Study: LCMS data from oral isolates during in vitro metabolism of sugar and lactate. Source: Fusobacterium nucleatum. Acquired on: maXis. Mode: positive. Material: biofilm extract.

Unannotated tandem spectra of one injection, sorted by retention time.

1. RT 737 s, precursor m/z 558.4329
m/z 558.433/1000, 256.264/669, 257.269/217, 258.264/133, 102.094/126, 320.896/118, 240.095/111, 139.003/101, 326.986/97, 252.276/91, 290.185/91, 228.231/89, 283.283/89, 362.807/87.

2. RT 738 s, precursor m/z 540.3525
m/z 540.357/1000, 256.261/182, 276.915/137, 432.782/124, 173.087/120, 473.896/117, 135.013/113, 254.148/111, 109.100/107, 369.131/107, 283.287/106, 513.321/106, 298.943/104, 311.296/104.

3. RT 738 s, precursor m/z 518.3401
m/z 518.338/1000, 515.357/193, 515.387/161, 478.347/134, 192.036/123, 475.310/123, 316.919/117, 334.885/117, 269.298/115, 380.889/115, 368.813/102, 158.965/96, 212.235/91, 477.303/89.

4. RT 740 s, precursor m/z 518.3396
m/z 518.342/1000, 516.368/192, 479.340/165, 477.326/133, 439.173/131, 382.296/129, 447.896/129, 508.875/125, 123.079/120, 480.845/118, 301.933/114, 508.346/112, 439.299/108, 420.887/104.

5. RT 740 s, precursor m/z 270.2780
m/z 270.278/1000, 131.085/143, 119.083/120, 136.116/115, 241.151/106, 211.155/103, 149.133/99, 209.193/97, 147.115/96, 191.181/94, 268.267/89, 163.145/70, 135.008/68, 170.965/64.

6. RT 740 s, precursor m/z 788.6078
m/z 184.073/1000, 211.039/227, 785.573/125, 132.990/118, 419.293/116, 150.132/114, 185.076/112, 434.867/110, 475.952/110, 121.100/108, 197.124/108, 722.788/108, 475.336/106, 378.260/102.

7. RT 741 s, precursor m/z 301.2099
m/z 301.210/1000, 258.248/319, 211.161/133, 169.975/117, 257.252/113, 162.909/98, 115.071/97, 240.236/97, 259.246/95, 258.283/87, 276.264/76, 235.052/73, 241.250/66, 255.208/44.

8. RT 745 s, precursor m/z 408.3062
m/z 250.176/1000, 221.176/534, 266.179/258, 222.171/234, 178.121/223, 220.166/223, 406.371/206, 251.179/200, 236.162/198, 264.270/151, 164.107/140, 248.163/138, 309.148/138, 343.259/138.

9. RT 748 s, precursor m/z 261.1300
m/z 261.132/1000, 259.096/126, 259.292/75, 169.117/63, 149.014/53, 247.122/51, 195.922/42.

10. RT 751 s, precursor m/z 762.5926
m/z 184.072/1000, 760.585/290, 762.603/236, 185.089/89, 758.983/74, 128.061/73, 265.260/73, 166.065/70, 356.147/70, 759.627/69, 365.203/68, 633.889/67, 677.457/66, 136.005/64.

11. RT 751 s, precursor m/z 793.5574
m/z 793.560/1000, 184.073/386, 658.138/257, 186.073/160, 174.951/136, 317.147/133, 478.344/133, 146.983/131, 649.365/131, 776.702/131, 120.966/126, 200.954/126, 726.539/119, 727.457/114.

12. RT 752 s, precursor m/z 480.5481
m/z 480.549/1000, 338.171/143, 134.998/104, 360.684/92, 182.039/91, 434.868/91, 338.974/89, 464.319/89, 426.825/87, 228.265/84, 462.505/84, 181.176/82, 478.465/82, 293.190/79.

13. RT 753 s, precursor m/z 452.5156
m/z 452.519/1000, 228.272/236, 229.110/166, 444.860/161, 184.075/149, 162.945/137, 251.124/137, 450.410/135, 450.304/123, 228.231/118, 390.854/113, 417.835/111, 270.986/108, 411.336/106.

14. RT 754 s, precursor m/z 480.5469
m/z 480.549/1000, 242.284/149, 478.322/100, 360.189/85, 137.056/82, 256.297/82, 347.172/79, 265.274/75, 439.270/75, 243.941/72, 465.512/72, 345.239/71, 107.085/68, 339.223/68.

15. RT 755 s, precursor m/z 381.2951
m/z 381.299/1000, 364.253/123, 184.894/97, 369.009/95, 349.285/92, 142.088/74, 379.338/74, 347.339/58, 233.031/56, 238.919/43.

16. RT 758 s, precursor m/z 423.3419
m/z 423.345/1000, 180.956/178, 135.076/166, 155.006/148, 185.078/144, 243.938/142, 184.075/138, 135.002/134, 264.266/132, 196.125/130, 228.987/128, 237.117/112, 391.413/107, 163.016/105.

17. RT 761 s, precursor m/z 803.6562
m/z 184.074/1000, 185.079/275, 803.660/247, 801.608/193, 800.652/187, 98.983/122, 184.172/111, 339.293/108, 563.536/104, 138.966/102, 526.686/102, 292.152/100, 242.842/98, 185.989/96.

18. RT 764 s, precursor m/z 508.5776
m/z 508.582/1000, 304.241/93, 268.257/85, 243.087/80, 337.166/80, 129.987/76, 293.016/75, 379.876/70, 270.983/68, 311.027/68, 201.056/66, 392.426/66, 465.254/66, 250.245/63.

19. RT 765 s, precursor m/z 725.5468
m/z 725.554/1000, 542.485/611, 279.271/184, 589.551/177, 666.490/177, 185.081/124, 544.498/120, 150.125/115, 525.335/115, 145.995/112, 723.473/112, 543.493/110, 667.473/110, 441.242/103.

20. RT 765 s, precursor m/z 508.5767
m/z 508.580/1000, 271.317/127, 506.320/108, 447.403/104, 132.990/102, 268.300/99, 184.889/96, 360.336/93, 421.214/85, 493.549/85, 243.208/83, 256.255/83, 441.174/80, 474.408/78.

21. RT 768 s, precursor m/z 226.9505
m/z 225.139/1000, 114.958/894, 225.226/880, 210.112/867, 111.122/814, 183.091/733, 90.973/707, 167.179/587, 208.170/587, 142.936/547, 158.963/427.

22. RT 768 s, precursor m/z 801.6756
m/z 184.074/1000, 801.675/186, 799.665/155, 310.929/107, 799.536/107, 542.489/98, 547.254/98, 478.313/97, 729.428/91, 560.971/89, 123.121/85, 661.613/83, 667.510/83, 626.600/82.

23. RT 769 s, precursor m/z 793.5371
m/z 725.551/1000, 542.493/706, 726.552/475, 793.541/427, 184.072/263, 146.979/260, 727.566/250, 730.482/217, 512.416/178, 543.498/166, 173.100/164, 164.010/154, 789.589/154, 521.506/145.

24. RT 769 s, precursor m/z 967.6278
m/z 967.625/1000, 226.947/182, 685.374/177, 725.555/132, 542.485/126, 794.525/124, 247.927/122, 462.456/118, 511.992/115, 583.796/113, 362.925/107, 604.289/107, 522.261/105, 471.872/103.

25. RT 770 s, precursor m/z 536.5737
m/z 536.574/1000, 282.282/290, 309.338/165, 484.164/144, 264.260/139, 283.284/134, 244.977/132, 262.919/129, 520.593/129, 465.929/127, 468.799/127, 534.848/127, 437.337/124, 254.237/122.

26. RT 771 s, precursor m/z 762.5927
m/z 184.074/1000, 762.591/226, 731.005/217, 760.583/123, 725.544/94, 186.083/88, 577.504/86, 144.078/80, 730.479/79, 741.632/79, 185.078/76, 495.572/75, 239.960/74, 359.170/71.

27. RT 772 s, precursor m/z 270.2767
m/z 270.280/1000, 137.133/137, 135.002/117, 189.995/103, 145.102/101, 157.101/101, 206.221/92, 204.066/82.

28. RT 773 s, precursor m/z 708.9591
m/z 184.072/1000, 708.957/634, 705.576/537, 185.076/448, 706.580/250, 186.075/141, 536.726/106, 704.594/90, 150.131/88, 155.177/88, 177.108/88, 582.805/88, 692.449/88, 705.496/86.

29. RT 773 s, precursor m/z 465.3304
m/z 465.330/1000, 463.310/209, 463.338/188, 158.963/164, 447.327/150, 399.781/143, 448.321/133, 139.107/126, 270.184/126, 270.968/121, 406.345/114, 242.284/109, 218.126/107, 159.189/102.

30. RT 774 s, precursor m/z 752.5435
m/z 752.547/1000, 184.073/529, 711.378/409, 612.542/380, 146.983/325, 687.457/296, 226.958/256, 573.466/248, 145.995/237, 239.236/230, 686.961/230, 164.991/223, 749.511/223, 185.076/215.

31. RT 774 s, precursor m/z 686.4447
m/z 686.447/1000, 135.004/64, 233.167/42, 684.054/40, 302.162/40, 333.190/38, 680.545/38, 300.238/38, 197.074/36, 226.954/34, 289.159/34, 184.078/34, 656.188/34, 227.955/33.

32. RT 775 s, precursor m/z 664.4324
m/z 664.437/1000, 233.155/83, 543.335/69, 608.395/69, 530.853/64, 135.002/63, 286.946/61, 374.210/61, 597.108/58, 497.829/57, 583.603/57, 531.887/54, 661.629/54, 260.138/53.

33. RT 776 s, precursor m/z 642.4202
m/z 571.572/1000, 200.207/917, 611.363/917, 287.183/903, 345.208/903, 135.003/875, 531.509/861, 639.598/861, 446.816/806, 598.932/806, 601.878/792, 132.988/764, 205.048/764, 256.237/750.

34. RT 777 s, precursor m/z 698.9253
m/z 184.076/1000, 664.447/126, 561.529/118, 148.999/59, 664.945/49, 339.302/45.

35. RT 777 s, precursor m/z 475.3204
m/z 200.959/1000, 410.887/985, 473.512/957, 378.980/928, 432.439/928, 135.005/913, 472.339/841, 472.451/797, 412.211/768, 209.058/754, 368.805/754, 469.807/754, 366.059/725, 472.496/710.

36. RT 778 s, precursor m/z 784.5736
m/z 184.078/1000, 782.576/386, 146.987/167, 265.962/154, 725.574/144, 339.302/127, 503.561/116, 259.946/114, 521.484/112, 123.122/110, 522.889/110, 578.563/109, 481.566/107, 411.161/105.

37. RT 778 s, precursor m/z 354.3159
m/z 184.078/1000, 264.277/660, 265.279/138, 313.305/125, 256.269/99, 315.262/92, 308.252/88, 125.004/80, 98.994/78, 218.921/76, 175.080/75, 216.932/73, 193.016/70, 224.179/70.

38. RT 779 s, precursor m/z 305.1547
m/z 303.145/1000, 168.086/800, 220.910/700, 239.116/600, 135.006/471.

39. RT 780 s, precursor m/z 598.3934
m/z 598.396/1000, 578.523/51, 212.137/39, 595.932/38, 284.179/36, 344.891/36, 459.336/34, 595.340/33, 528.863/33, 596.327/32, 310.834/31, 443.946/30, 595.387/30, 221.141/29.

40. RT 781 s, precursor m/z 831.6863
m/z 184.074/1000, 652.605/365, 146.983/217, 650.585/212, 135.006/209, 828.599/202, 776.592/195, 828.697/187, 747.508/182, 777.601/175, 579.816/170, 226.946/165, 831.689/163, 542.464/158.

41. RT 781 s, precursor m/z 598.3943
m/z 598.397/1000, 150.130/27, 595.460/26, 339.293/25, 482.890/25, 283.270/23, 313.281/21, 595.912/21, 264.198/20, 285.294/19, 345.202/19, 244.974/19, 596.380/19, 587.895/19.

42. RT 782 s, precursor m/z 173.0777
m/z 173.078/1000, 130.067/97, 160.102/97.

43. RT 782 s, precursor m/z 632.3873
m/z 598.403/1000, 599.400/890, 598.894/801, 135.009/610, 498.891/596, 329.245/544, 294.159/478, 226.875/448, 226.952/441, 361.130/434, 596.312/434, 629.372/434, 150.130/419, 576.355/419.

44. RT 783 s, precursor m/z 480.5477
m/z 480.550/1000, 478.337/323, 418.462/64, 417.307/60, 418.234/54, 242.286/52, 329.228/52, 420.321/52, 284.293/51, 435.358/50, 477.335/50, 283.310/49, 299.153/49, 413.296/48.

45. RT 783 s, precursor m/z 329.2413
m/z 329.242/1000, 286.311/125, 285.300/98, 285.275/95, 303.287/95, 165.157/86, 289.261/77, 327.148/77, 125.094/74, 268.274/74, 305.291/66, 286.276/62, 291.309/62, 261.124/60.

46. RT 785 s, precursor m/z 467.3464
m/z 467.349/1000, 465.337/416, 424.337/214, 384.225/202, 137.098/199, 312.982/197, 465.515/188, 184.892/173, 216.923/165, 243.941/165, 408.344/165, 465.203/165, 145.104/162, 263.933/159.

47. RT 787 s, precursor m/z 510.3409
m/z 508.579/1000, 510.347/880, 508.364/85, 155.100/67, 178.111/59, 493.310/57, 258.267/54, 282.313/53, 164.914/52, 349.255/52, 286.337/49, 353.078/49, 506.056/49, 283.277/47.

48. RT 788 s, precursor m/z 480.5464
m/z 480.549/1000, 463.312/70, 477.335/70, 478.339/69, 191.149/56, 346.864/53, 364.895/52, 461.360/52, 437.335/51, 287.307/50, 407.325/49, 275.909/45, 228.271/43, 446.427/43.

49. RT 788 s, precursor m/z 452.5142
m/z 452.517/1000, 422.785/162, 431.422/140, 249.185/137, 383.266/137, 260.935/135, 125.132/119, 300.190/117, 339.887/114, 175.019/112, 210.132/110, 234.973/110, 188.156/108, 227.141/105.

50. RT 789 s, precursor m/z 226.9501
m/z 135.092/1000, 158.960/776, 146.956/763, 158.088/737, 166.166/723, 98.967/710, 125.128/605, 131.076/579, 119.975/565, 143.956/539, 195.092/526, 179.977/500, 225.139/460, 126.971/447.

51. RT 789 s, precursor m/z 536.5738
m/z 536.578/1000, 284.296/156, 285.299/107, 494.318/79, 121.104/78, 533.853/75, 533.385/74, 256.255/69, 534.382/69, 100.075/66, 510.331/64, 422.850/61, 320.864/55, 336.921/55.

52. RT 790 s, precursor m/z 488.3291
m/z 488.334/1000, 226.952/56, 445.270/53, 388.367/44, 299.824/42, 202.996/41, 277.903/39, 369.345/38, 486.746/38, 265.147/37, 284.816/37, 482.186/37, 216.926/34, 353.924/34.

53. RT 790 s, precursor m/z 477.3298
m/z 477.334/1000, 475.321/254, 270.983/174, 169.086/110, 459.319/107, 445.784/99, 286.909/89, 474.386/83, 475.391/83, 266.994/80, 273.179/79, 150.126/77, 474.308/77, 298.905/73.

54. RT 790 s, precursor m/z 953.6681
m/z 953.681/1000, 158.968/135, 250.040/103, 918.125/100, 365.115/94, 107.966/93, 271.927/91, 494.571/88, 827.634/88, 421.913/87, 819.097/87, 666.507/81, 820.774/81, 132.988/79.

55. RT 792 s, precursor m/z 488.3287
m/z 488.333/1000, 226.955/148, 336.929/137, 158.963/95, 186.989/86, 376.386/86, 448.339/86, 260.896/83, 352.901/83, 397.298/81, 198.956/78, 445.302/78, 151.116/76, 447.344/75.

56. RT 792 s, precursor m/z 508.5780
m/z 508.581/1000, 506.560/95, 121.107/87, 256.305/85, 232.136/78, 270.330/78, 321.161/72, 216.933/71, 268.310/64, 302.931/64, 464.315/64, 247.181/63, 284.341/63, 402.240/63.

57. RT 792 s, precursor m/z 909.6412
m/z 909.648/1000, 270.969/76, 725.563/75, 777.545/73, 202.022/71, 454.818/70, 184.079/60, 862.794/58, 547.245/57, 779.611/56, 722.495/55, 906.634/55, 654.635/54, 804.824/54.

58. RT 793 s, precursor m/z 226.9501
m/z 184.206/1000, 114.956/710, 158.965/710, 184.989/532, 111.084/500, 125.132/476, 161.948/460, 97.099/420, 201.977/420, 116.947/339, 225.145/339, 128.138/323, 208.158/290, 185.119/282.

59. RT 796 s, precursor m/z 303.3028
m/z 303.307/1000, 149.135/570, 236.024/530, 219.914/520, 112.076/500, 135.008/500, 301.177/380, 183.158/350, 132.081/330, 286.168/320, 109.102/280.

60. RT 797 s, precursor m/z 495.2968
m/z 495.299/1000, 360.319/68, 270.314/46, 242.285/45, 158.963/41, 493.355/39, 361.328/36, 492.556/36, 268.303/26, 493.326/23, 457.325/21, 485.775/20, 243.285/18, 455.284/18.

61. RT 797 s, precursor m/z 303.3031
m/z 303.301/1000, 128.111/862, 263.199/625, 140.148/612, 287.172/600, 236.929/562, 135.004/550.

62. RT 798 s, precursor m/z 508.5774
m/z 508.579/1000, 506.560/174, 254.284/132, 165.093/103, 506.328/81, 282.327/77, 374.923/70, 314.998/64, 493.559/63, 202.984/59, 490.529/59, 440.948/58, 242.845/57, 451.326/57.

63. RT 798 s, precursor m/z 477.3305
m/z 477.332/1000, 475.321/539, 135.001/144, 107.085/133, 270.975/121, 150.133/108, 433.254/104, 475.431/102, 360.320/99, 439.132/97, 121.102/93, 226.949/93, 216.925/87, 184.886/83.

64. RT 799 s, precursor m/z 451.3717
m/z 451.373/1000, 449.334/301, 413.261/151, 313.277/114, 216.914/107, 243.935/105, 285.209/104, 387.810/104, 413.332/104, 448.768/95, 255.931/84, 449.485/84, 421.300/81, 449.257/79.

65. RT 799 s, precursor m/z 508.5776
m/z 508.579/1000, 268.303/54, 243.953/53, 490.366/49, 111.119/48, 452.405/47, 135.006/45, 451.356/45, 506.345/44, 304.981/43, 243.090/43, 506.571/43, 361.213/42, 505.516/41.

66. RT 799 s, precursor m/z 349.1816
m/z 349.182/1000, 307.258/136, 184.074/105, 347.216/102, 224.169/100, 347.294/100, 268.218/95, 333.154/86, 346.326/76, 347.153/74, 282.888/57, 288.242/55, 262.941/48, 345.808/45.

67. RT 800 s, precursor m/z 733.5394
m/z 733.542/1000, 591.569/204, 184.073/138, 185.078/117, 226.950/78, 592.545/76, 155.179/72, 596.885/67, 589.553/65, 340.306/63, 97.103/62, 731.505/62, 730.745/60, 194.018/58.

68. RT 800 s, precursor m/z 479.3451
m/z 479.350/1000, 477.335/618, 477.400/100, 414.956/79, 413.273/77, 436.338/77, 254.256/74, 342.884/73, 463.380/73, 218.929/70, 256.967/70, 464.516/69, 243.944/65, 338.168/64.

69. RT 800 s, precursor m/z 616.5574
m/z 613.458/1000, 257.136/861, 413.344/848, 582.902/835, 213.112/810, 550.322/797, 613.517/797, 290.151/722, 309.271/722, 355.963/722, 147.118/696, 173.079/684, 502.784/671, 106.070/658.

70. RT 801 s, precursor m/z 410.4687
m/z 410.473/1000, 184.073/230, 358.800/156, 150.127/136, 264.275/125, 399.351/115, 149.131/113, 408.358/113, 259.218/97, 265.272/96, 325.821/94, 345.184/94, 193.927/90, 274.882/90.

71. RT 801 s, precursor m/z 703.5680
m/z 184.074/1000, 703.571/276, 226.950/97, 700.567/84, 561.522/83, 563.538/83, 560.510/77, 158.966/75, 124.999/73, 700.530/67, 564.536/61, 185.077/60, 430.918/54, 364.253/51.

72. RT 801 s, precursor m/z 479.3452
m/z 479.350/1000, 477.334/541, 476.323/166, 240.268/142, 463.543/123, 129.987/118, 242.276/118, 477.232/108, 268.306/106, 461.339/104, 99.031/103, 463.367/103, 476.480/103, 477.434/101.

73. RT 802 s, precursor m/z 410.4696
m/z 410.473/1000, 184.072/204, 364.310/167, 207.063/161, 107.083/153, 204.986/153, 158.191/151, 192.947/145, 186.076/142, 218.918/137, 216.926/129, 231.214/129, 243.292/129, 390.363/126.

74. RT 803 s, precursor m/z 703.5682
m/z 184.074/1000, 703.570/417, 561.521/142, 185.073/100, 339.295/91, 563.536/80, 364.250/68, 150.130/55, 686.586/54, 124.998/50, 564.555/50, 192.185/48, 562.523/47, 575.864/45.

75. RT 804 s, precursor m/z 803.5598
m/z 803.559/1000, 184.074/640, 523.331/198, 521.303/196, 522.308/158, 524.340/147, 640.628/141, 407.297/135, 742.325/126, 136.109/120, 638.291/116, 295.084/112, 365.131/112, 380.796/109.

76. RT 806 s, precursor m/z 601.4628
m/z 601.465/1000, 150.127/281, 599.472/238, 317.167/210, 270.972/178, 596.705/169, 511.371/167, 599.388/116, 135.101/114, 200.954/111, 311.937/109, 406.967/109, 568.481/107, 404.918/105.

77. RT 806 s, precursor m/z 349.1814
m/z 349.185/1000, 347.171/147, 347.323/80, 184.072/70, 282.962/67, 236.920/66, 264.272/58.

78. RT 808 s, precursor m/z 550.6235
m/z 550.625/1000, 298.340/161, 326.407/134, 147.120/130, 326.903/123, 346.934/112, 482.378/110, 268.303/105, 226.949/103, 197.077/101, 244.180/99, 491.305/99, 265.137/98, 163.107/96.

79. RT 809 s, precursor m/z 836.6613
m/z 173.079/1000, 836.665/196, 174.084/139, 652.601/68, 226.948/67, 685.428/59, 653.611/56, 833.647/51, 834.611/42, 175.091/40.

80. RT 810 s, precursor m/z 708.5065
m/z 495.265/1000, 663.456/866, 551.331/858, 708.510/852, 664.459/662, 439.207/621, 496.269/451, 552.330/308, 607.389/265, 665.456/199, 497.271/193, 706.491/161, 184.074/145, 564.545/128.

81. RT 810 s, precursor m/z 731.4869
m/z 687.445/1000, 686.442/893, 688.442/297, 184.074/165, 731.489/150, 705.474/127, 588.539/123, 689.447/123, 729.571/111, 592.535/99, 495.275/93, 135.004/91, 685.433/91, 568.938/90.

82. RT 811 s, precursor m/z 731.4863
m/z 686.438/1000, 687.443/722, 688.446/239, 731.482/104, 587.542/80, 685.433/74, 588.534/52, 728.778/52, 589.556/51, 218.936/41.

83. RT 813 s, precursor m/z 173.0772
m/z 173.079/1000, 135.104/197, 132.076/132, 159.103/128, 171.110/128, 158.083/115, 160.099/109, 107.968/105, 118.968/99, 134.104/82.

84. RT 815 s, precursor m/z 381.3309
m/z 381.333/1000, 243.946/100, 158.965/90, 201.002/84, 193.154/79, 135.003/76, 379.297/76, 148.121/73, 226.180/72, 297.225/72, 175.955/68, 259.125/66, 176.069/63, 315.005/63.

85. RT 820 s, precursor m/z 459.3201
m/z 459.321/1000, 226.951/320, 457.312/309, 207.091/237, 141.055/199, 389.192/192, 351.059/175, 188.033/168, 410.916/165, 457.368/161, 401.295/144, 436.314/144, 444.332/141, 325.233/137.

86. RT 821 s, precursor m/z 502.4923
m/z 463.352/1000, 502.495/970, 461.336/462, 464.361/245, 226.952/208, 500.517/203, 459.324/178, 462.344/176, 443.330/106, 465.368/104, 477.344/104, 370.327/95, 431.307/92, 252.877/90.

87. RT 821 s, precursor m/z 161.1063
m/z 161.109/1000, 146.085/332, 135.102/266, 134.099/173, 131.062/152, 145.091/140, 147.083/135, 148.107/133, 149.127/125, 103.052/114, 118.047/102, 147.107/101, 129.052/89, 132.074/78.

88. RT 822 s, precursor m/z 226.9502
m/z 184.208/1000, 183.102/677, 90.978/613, 225.137/613, 145.953/602, 211.120/602, 150.139/591, 111.082/537, 197.110/516, 169.071/441, 158.963/387, 167.076/247.

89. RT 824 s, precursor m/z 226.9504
m/z 166.054/1000, 199.127/660, 158.962/651, 142.156/624, 163.970/550, 116.972/541, 129.131/541, 212.128/532, 186.981/514, 116.949/495, 166.164/367, 198.118/330.

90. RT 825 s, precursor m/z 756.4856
m/z 756.491/1000, 150.127/378, 753.559/235, 752.551/175, 551.495/158, 293.296/126, 453.359/118, 574.479/118, 573.482/115, 173.079/113, 401.231/113, 216.925/107, 158.960/103, 754.921/103.

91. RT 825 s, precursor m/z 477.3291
m/z 256.265/1000, 270.979/741, 135.002/381, 284.298/376, 130.123/267, 475.328/255, 296.899/247, 170.957/243, 253.032/223, 258.961/223, 216.920/219, 226.954/219, 458.829/211, 262.951/207.
